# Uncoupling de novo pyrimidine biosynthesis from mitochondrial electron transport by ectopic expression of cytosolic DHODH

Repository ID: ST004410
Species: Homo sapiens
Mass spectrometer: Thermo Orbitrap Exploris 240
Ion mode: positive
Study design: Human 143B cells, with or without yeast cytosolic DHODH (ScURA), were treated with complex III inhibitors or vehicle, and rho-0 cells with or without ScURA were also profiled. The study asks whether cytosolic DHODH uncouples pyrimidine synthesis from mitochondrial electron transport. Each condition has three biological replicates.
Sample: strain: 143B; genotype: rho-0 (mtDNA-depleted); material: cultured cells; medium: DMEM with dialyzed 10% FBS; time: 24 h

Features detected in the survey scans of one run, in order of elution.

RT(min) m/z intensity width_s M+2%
9.10 198.953 5.2e5 16 -
9.10 243.026 4.2e5 9 -
9.10 283.019 4.2e5 12 -
9.10 436.866 1.3e5 14 -
9.10 823.930 1.2e5 29 -
9.10 436.879 8.7e4 14 -
9.10 394.894 7.3e4 25 -
9.11 142.948 3.1e5 15 -
9.11 313.030 2.8e5 9 -
9.11 358.876 2.4e5 15 -
9.11 219.005 2.1e5 8 -
9.11 220.935 1.3e5 13 -
9.11 237.016 1.2e5 8 -
9.11 452.844 1.1e5 15 -
9.11 330.073 9.2e4 15 -
9.11 482.806 7.2e4 13 -
9.11 536.819 7.1e4 12 -
9.11 225.016 5.7e4 11 -
9.13 706.083 7.6e5 40 -
9.13 261.037 2.6e5 8 -
9.13 240.925 2.1e5 13 -
9.14 273.037 3.6e5 12 -
9.14 338.902 1.2e5 13 -
9.14 416.874 5.6e4 29 -
9.14 593.185 5.6e4 15 -
9.16 823.763 1.7e5 32 -
9.16 380.858 8.5e4 10 -
9.16 824.264 5.8e4 43 -
9.17 262.907 2.4e5 13 -
9.17 584.089 1.2e5 9 -
9.17 298.059 6.8e4 8 -
9.17 594.686 6.3e4 13 -
9.17 589.045 6.0e4 6 -
9.19 405.010 1.4e5 10 -
9.19 715.144 9.1e4 7 -
9.20 618.199 8.2e5 37 -
9.20 766.623 2.0e5 13 -
9.20 842.286 1.8e5 7 -
9.20 250.038 1.8e5 10 -
9.20 649.946 8.7e4 8 -
9.20 669.919 5.9e4 15 -
9.22 213.098 1.1e6 25 -
9.22 291.130 8.0e5 9 -
9.22 705.939 7.0e5 39 -
9.22 706.513 4.4e5 42 -
9.22 725.926 3.6e5 9 20
9.22 705.797 2.9e5 36 -
9.22 830.591 1.7e5 8 -
9.22 764.395 8.7e4 15 -
9.22 897.068 5.9e4 10 -
9.22 662.898 5.4e4 11 -
9.24 706.226 8.4e5 37 -
9.24 605.980 2.9e5 12 -
9.24 741.904 1.2e5 9 -
9.24 747.907 9.6e4 12 -
9.24 313.176 8.2e4 87 -
9.24 422.036 7.8e4 15 -
9.24 827.844 7.2e4 18 -
9.24 580.950 6.0e4 13 -
9.24 823.903 5.8e4 7 -
9.24 703.957 5.5e4 8 -
9.25 706.369 6.0e5 40 -
9.25 627.949 3.2e5 10 -
9.25 823.596 2.6e5 14 -
9.25 823.429 1.5e5 26 -
9.25 553.061 1.3e5 12 -
9.25 712.222 1.2e5 13 -
9.25 643.927 1.1e5 8 -
9.25 546.999 8.5e4 14 -
9.27 710.222 5.3e5 22 -
9.27 828.090 2.7e5 28 -
9.27 563.923 2.0e5 11 41
9.27 659.980 1.6e5 6 -
9.27 659.826 1.2e5 9 -
9.27 567.970 1.1e5 14 -
9.27 857.671 1.1e5 8 -
9.27 213.095 1.0e5 13 -
9.27 719.092 7.5e4 12 -
9.27 551.954 6.1e4 12 -
9.27 681.500 6.0e4 25 -
9.28 570.999 5.7e5 10 15
9.28 683.967 2.8e5 11 -
9.28 525.030 1.1e5 10 -
9.28 214.099 1.1e5 21 -
9.28 586.977 9.7e4 11 -
9.28 618.701 8.0e4 40 -
9.28 127.001 6.5e4 10 -
9.30 709.792 5.6e5 24 -
9.30 777.496 1.3e5 8 -
9.30 710.651 9.8e4 17 -
9.30 348.071 9.7e4 15 -
9.30 677.495 8.0e4 23 -
9.30 780.156 7.4e4 7 -
9.30 712.366 6.0e4 11 -
9.30 833.137 5.8e4 6 -
9.31 709.935 7.0e5 24 -
9.31 105.110 3.1e5 15 -
9.31 828.257 2.8e5 24 -
9.31 776.955 1.8e5 8 -
9.31 680.926 1.4e5 11 -
